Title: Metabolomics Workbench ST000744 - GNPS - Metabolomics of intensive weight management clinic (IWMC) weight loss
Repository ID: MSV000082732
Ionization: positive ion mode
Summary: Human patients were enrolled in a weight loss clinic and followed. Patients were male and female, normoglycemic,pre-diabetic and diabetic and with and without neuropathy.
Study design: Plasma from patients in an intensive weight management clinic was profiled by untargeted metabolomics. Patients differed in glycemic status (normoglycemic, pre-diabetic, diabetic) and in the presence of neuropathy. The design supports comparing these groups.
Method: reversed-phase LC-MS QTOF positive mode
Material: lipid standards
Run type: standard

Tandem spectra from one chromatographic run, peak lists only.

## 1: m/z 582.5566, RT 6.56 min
59.0633 [5]  59.0703 [1]  88.1087 [1]  163.1121 [1]  235.0998 [1]  236.2422 [1]  253.1069 [13]  302.1555 [2]  303.1431 [4]  303.1670 [2]  304.1428 [4]  304.1546 [2]  462.1081 [1]  491.3549 [1]  491.3756 [8]  495.2460 [8]  501.4301 [1]  506.4870 [1]  523.3798 [2]  523.4233 [9]  547.4131 [2]  547.4330 [3]  547.4442 [6]  552.7096 [2]  565.4528 [9]  565.4767 [5]  580.6976 [1]  582.5527 [100]

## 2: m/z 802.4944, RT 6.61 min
223.9709 [1]  445.2028 [21]  463.2135 [2]  532.2325 [23]  579.5281 [2]  715.4540 [48]  749.4563 [1]  802.4931 [100]

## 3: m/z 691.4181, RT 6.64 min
301.1414 [28]  413.2657 [100]  691.4197 [36]

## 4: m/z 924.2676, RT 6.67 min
207.0320 [1]  221.0840 [1]  223.0631 [3]  266.9988 [3]  281.0511 [8]  297.0819 [3]  341.0183 [10]  355.0704 [30]  371.1014 [32]  415.0368 [1]  429.0890 [26]  445.1204 [20]  463.1303 [1]  503.1072 [5]  519.1373 [5]  577.1259 [1]  593.1591 [1]  651.1442 [2]  667.1752 [1]  873.2007 [1]  889.2331 [19]  921.3243 [1]  924.2692 [100]

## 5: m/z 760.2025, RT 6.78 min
184.0731 [3]  207.0301 [2]  223.0639 [5]  267.0008 [4]  281.0522 [8]  297.0833 [2]  341.0071 [1]  341.0260 [1]  355.0723 [22]  371.1017 [28]  429.0945 [10]  445.1039 [2]  445.1227 [3]  447.1086 [1]  503.1028 [1]  700.4826 [1]  760.2037 [100]

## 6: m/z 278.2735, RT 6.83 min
98.9758 [6]  121.0285 [4]  149.0230 [100]  158.0118 [11]  205.0856 [28]

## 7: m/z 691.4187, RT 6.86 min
301.1412 [28]  413.2660 [100]  691.4178 [37]

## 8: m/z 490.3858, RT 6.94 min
83.0840 [2]  88.1121 [3]  100.1136 [53]  147.1007 [2]  149.0179 [3]  160.9852 [2]  204.9687 [3]  227.1820 [1]  317.1039 [4]  318.1090 [5]  371.2290 [1]  391.2831 [9]  429.9609 [5]  432.2893 [2]  455.3057 [2]  455.3367 [5]  473.3063 [1]  473.3669 [7]  473.4261 [2]  490.3859 [100]

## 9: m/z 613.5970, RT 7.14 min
59.0608 [11]  59.0698 [2]  60.0616 [6]  60.0704 [1]  335.1277 [10]  536.5566 [4]  578.5059 [11]  578.5262 [7]  596.5588 [6]  613.6019 [100]

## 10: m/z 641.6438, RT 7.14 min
88.1119 [40]  89.1153 [12]  252.2607 [2]  253.2738 [10]  264.2676 [29]  265.2532 [7]  265.2612 [12]  516.5116 [7]  534.5087 [11]  535.5355 [100]  536.5150 [25]  536.5480 [21]  552.5333 [14]  553.5121 [5]  553.5358 [38]  554.5226 [11]

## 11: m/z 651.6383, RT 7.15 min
252.2663 [3]  264.2705 [19]  282.2830 [5]  334.2329 [5]  334.2505 [6]  335.2500 [9]  516.5168 [7]  534.5300 [100]  552.5263 [12]  552.5486 [27]  573.4384 [2]  573.4850 [8]  651.6470 [23]

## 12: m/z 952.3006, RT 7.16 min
356.3485 [4]  492.3590 [38]  541.4194 [13]  676.5454 [100]  677.0481 [53]  784.5717 [8]  860.7557 [4]  860.8116 [6]  952.3014 [85]

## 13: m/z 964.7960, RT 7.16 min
413.2675 [19]  574.5181 [100]  964.7943 [67]

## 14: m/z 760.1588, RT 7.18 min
184.0778 [46]  445.2073 [23]  492.3505 [40]  579.5292 [100]  579.5512 [13]  612.2428 [9]  628.2751 [9]  739.0425 [39]

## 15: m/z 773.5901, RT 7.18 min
184.0740 [13]  579.5369 [4]  601.5117 [9]  725.5074 [12]  762.5989 [100]  763.5863 [3]  773.5895 [20]

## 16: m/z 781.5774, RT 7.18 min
357.1792 [1]  433.3005 [1]  481.7677 [1]  492.2805 [1]  492.3484 [14]  511.3110 [1]  579.5276 [4]  579.5694 [1]  595.2299 [1]  646.4323 [1]  646.4608 [2]  646.9624 [2]  654.2900 [2]  741.4554 [1]  741.4910 [3]  763.5517 [2]  781.5735 [100]

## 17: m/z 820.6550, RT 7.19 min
184.0735 [11]  762.6003 [100]  820.6528 [22]

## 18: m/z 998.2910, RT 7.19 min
221.0852 [1]  223.0611 [1]  266.9987 [2]  281.0513 [5]  297.0834 [1]  341.0168 [5]  355.0704 [16]  371.1017 [20]  415.0352 [1]  429.0893 [15]  445.1206 [13]  503.1074 [7]  519.1401 [2]  577.1323 [1]  651.1377 [1]  725.1599 [1]  741.1870 [1]  947.2277 [1]  963.2546 [14]  998.2905 [100]

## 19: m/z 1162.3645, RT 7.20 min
742.5344 [2]  781.5995 [7]  782.0770 [3]  784.6041 [4]  785.5821 [2]  1042.2721 [2]  1132.3369 [12]  1162.3679 [100]

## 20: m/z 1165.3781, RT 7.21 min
579.5607 [4]  601.4985 [5]  725.5071 [7]  725.5375 [4]  784.5834 [100]  785.5749 [7]  1165.3812 [99]

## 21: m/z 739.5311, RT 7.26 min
320.9997 [1]  445.1919 [1]  525.1566 [1]  543.1813 [2]  543.2007 [1]  556.5039 [2]  556.5204 [1]  568.2168 [1]  579.5322 [28]  580.5339 [2]  582.8691 [2]  586.2065 [4]  586.2285 [5]  599.1882 [1]  599.2175 [1]  599.2400 [1]  629.2551 [3]  629.2708 [2]  680.4816 [1]  680.5087 [2]  717.9932 [1]  739.5280 [100]

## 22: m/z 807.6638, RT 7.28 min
579.5344 [100]  580.5457 [4]  720.5563 [72]  807.6601 [98]

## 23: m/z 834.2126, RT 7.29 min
209.0179 [1]  223.0645 [3]  265.0209 [1]  267.0001 [3]  281.0532 [6]  297.0851 [2]  341.0213 [7]  355.0719 [21]  371.1017 [24]  373.0797 [1]  429.0897 [10]  445.1200 [13]  447.0910 [2]  521.1202 [1]  579.5378 [1]  580.5393 [2]  730.4293 [1]  731.4317 [4]  756.4832 [1]  773.4662 [1]  774.4767 [10]  776.4966 [1]  817.4171 [1]  831.5692 [1]  834.2233 [100]

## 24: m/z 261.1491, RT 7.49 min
59.0641 [10]  98.9758 [100]  99.9789 [27]  103.0455 [5]  107.0911 [7]  124.0236 [6]  138.9634 [4]  140.0011 [30]  141.0018 [31]  141.0400 [7]  143.0511 [4]  158.9979 [25]  159.0288 [18]  159.0380 [22]  159.9959 [13]  160.0363 [32]  200.0615 [10]  200.0739 [10]  201.0303 [5]  201.0588 [54]  219.1319 [7]  220.0573 [11]  220.0690 [7]

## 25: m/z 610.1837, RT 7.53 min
73.0486 [1]  147.0667 [1]  221.0829 [7]  266.9999 [8]  281.0501 [10]  313.2786 [1]  326.9630 [4]  355.0704 [32]  400.9828 [5]  415.0352 [8]  489.0639 [4]  547.8468 [1]  575.4998 [4]  577.1356 [2]  610.1822 [100]

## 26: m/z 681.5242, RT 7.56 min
439.2024 [3]  440.2074 [4]  495.2674 [9]  496.2693 [17]  551.3281 [8]  552.3321 [24]  607.3896 [7]  608.3942 [41]  663.4521 [2]  664.4555 [100]

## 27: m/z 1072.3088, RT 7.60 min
207.0323 [1]  221.0838 [1]  223.0636 [1]  266.9979 [2]  281.0510 [5]  297.0827 [1]  341.0184 [5]  355.0703 [18]  371.1013 [18]  415.0347 [1]  429.0883 [13]  445.1204 [13]  503.1063 [7]  519.1373 [3]  577.1265 [2]  593.1558 [1]  799.1768 [1]  815.2125 [1]  1021.2393 [1]  1037.2706 [14]  1068.8678 [1]  1072.3064 [100]

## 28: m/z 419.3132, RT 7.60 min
57.0756 [4]  59.0633 [5]  85.0995 [9]  149.0225 [100]  275.1560 [70]  280.9326 [24]  301.1492 [25]

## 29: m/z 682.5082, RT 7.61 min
496.2691 [8]  497.2724 [10]  552.3276 [8]  553.3349 [14]  608.3942 [5]  609.3961 [25]  664.4581 [3]  665.4601 [100]

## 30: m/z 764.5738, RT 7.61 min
102.1289 [13]  184.0737 [1]  551.3280 [1]  579.5350 [20]  607.3821 [1]  607.4054 [1]  663.4542 [6]  764.5737 [100]
